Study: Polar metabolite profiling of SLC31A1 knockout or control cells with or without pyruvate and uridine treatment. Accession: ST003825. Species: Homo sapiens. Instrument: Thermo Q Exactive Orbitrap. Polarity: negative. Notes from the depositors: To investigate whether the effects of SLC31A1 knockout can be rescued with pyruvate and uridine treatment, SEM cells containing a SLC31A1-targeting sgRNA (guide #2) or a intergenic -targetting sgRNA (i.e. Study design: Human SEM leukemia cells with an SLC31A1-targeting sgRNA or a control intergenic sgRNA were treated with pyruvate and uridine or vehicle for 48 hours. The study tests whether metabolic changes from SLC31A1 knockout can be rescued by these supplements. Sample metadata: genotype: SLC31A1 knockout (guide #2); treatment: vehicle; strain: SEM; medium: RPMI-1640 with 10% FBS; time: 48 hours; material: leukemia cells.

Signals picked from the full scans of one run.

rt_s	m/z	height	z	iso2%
465	170.046	1.1e5	-	-
466	266.999	1.6e5	-	-
466	205.036	9.2e4	-	-
466	372.079	9.2e4	-	-
467	311.062	1.9e5	-	-
467	267.072	1.7e5	-	-
467	397.063	1.2e5	-	-
468	155.000	8.9e5	-	-
468	356.056	2.5e5	-	-
468	373.062	1.6e5	-	-
468	247.063	1.1e5	-	-
468	459.099	1.1e5	-	-
468	423.079	9.5e4	-	-
468	244.023	8.4e4	-	-
469	291.053	6.8e5	1	-
469	366.073	6.0e5	-	-
469	322.998	1.6e5	-	-
469	349.040	1.5e6	1	-
469	201.052	7.4e5	-	-
469	446.991	5.4e5	1	-
469	515.035	4.3e5	1	-
469	167.021	3.2e5	-	-
469	189.004	2.7e5	-	-
469	290.057	2.1e5	-	-
469	365.013	1.8e5	-	-
469	359.083	1.6e5	-	-
469	353.036	1.4e5	-	-
469	241.036	1.2e5	-	-
469	275.022	1.0e5	-	-
469	207.051	9.2e4	-	-
469	323.026	9.0e4	-	-
469	231.032	8.2e4	-	-
469	543.030	8.1e4	-	-
470	338.062	5.8e5	-	-
471	71.014	9.2e5	-	-
471	103.000	5.3e5	-	-
471	103.007	4.6e5	-	-
471	105.008	4.3e5	-	-
471	103.009	2.6e5	-	-
471	220.984	2.2e5	-	-
471	102.976	2.1e5	-	-
471	394.009	1.3e5	-	-
471	426.097	1.2e5	-	-
471	405.088	1.0e5	-	-
471	563.089	7.6e4	-	-
472	371.030	1.6e5	-	-
472	336.062	1.5e6	-	-
472	211.001	7.0e5	-	-
472	354.069	3.0e5	-	-
472	103.031	2.8e5	-	-
472	293.069	1.7e5	-	-
472	441.090	1.4e5	-	-
472	303.072	9.8e4	-	-
472	343.068	9.5e4	-	-
472	352.057	9.2e4	-	-
472	227.202	9.0e4	-	-
473	263.058	5.5e5	-	-
473	487.040	3.1e5	1	-
473	369.086	2.7e5	-	-
473	330.076	1.4e5	-	-
474	185.009	1.2e6	-	-
474	219.051	9.7e5	-	-
474	249.042	6.0e5	-	-
474	133.014	4.2e5	-	-
474	418.996	3.6e5	-	-
474	127.999	2.3e5	-	-
474	291.072	1.6e5	-	-
474	359.063	1.0e5	-	-
475	321.047	7.7e5	-	-
475	351.056	1.7e5	-	-
475	329.073	1.5e6	-	-
475	163.019	1.3e6	-	-
475	341.019	1.0e6	1	-
475	228.993	8.9e5	-	-
475	338.078	4.3e5	-	-
475	189.041	3.8e5	-	-
475	295.013	3.1e5	-	-
475	459.045	3.1e5	1	-
475	357.068	2.7e5	-	-
475	381.080	2.6e5	-	-
475	248.047	1.8e5	-	-
475	237.062	1.3e5	-	-
475	331.088	1.2e5	-	-
475	345.067	1.0e5	-	-
476	313.023	1.1e6	1	-
476	343.034	2.2e5	-	-
477	71.014	1.6e6	-	-
477	271.067	1.6e6	-	-
477	154.999	9.8e5	-	-
477	213.982	4.9e5	-	-
477	197.808	3.1e5	-	-
477	202.036	2.1e5	-	-
477	391.001	1.9e5	-	-
477	333.084	1.7e5	-	-
477	317.052	1.7e5	-	-
477	393.068	1.3e5	-	-
477	485.029	1.2e5	-	-
478	316.991	6.1e5	1	5
478	154.015	9.7e5	-	-
478	273.073	3.8e5	1	-
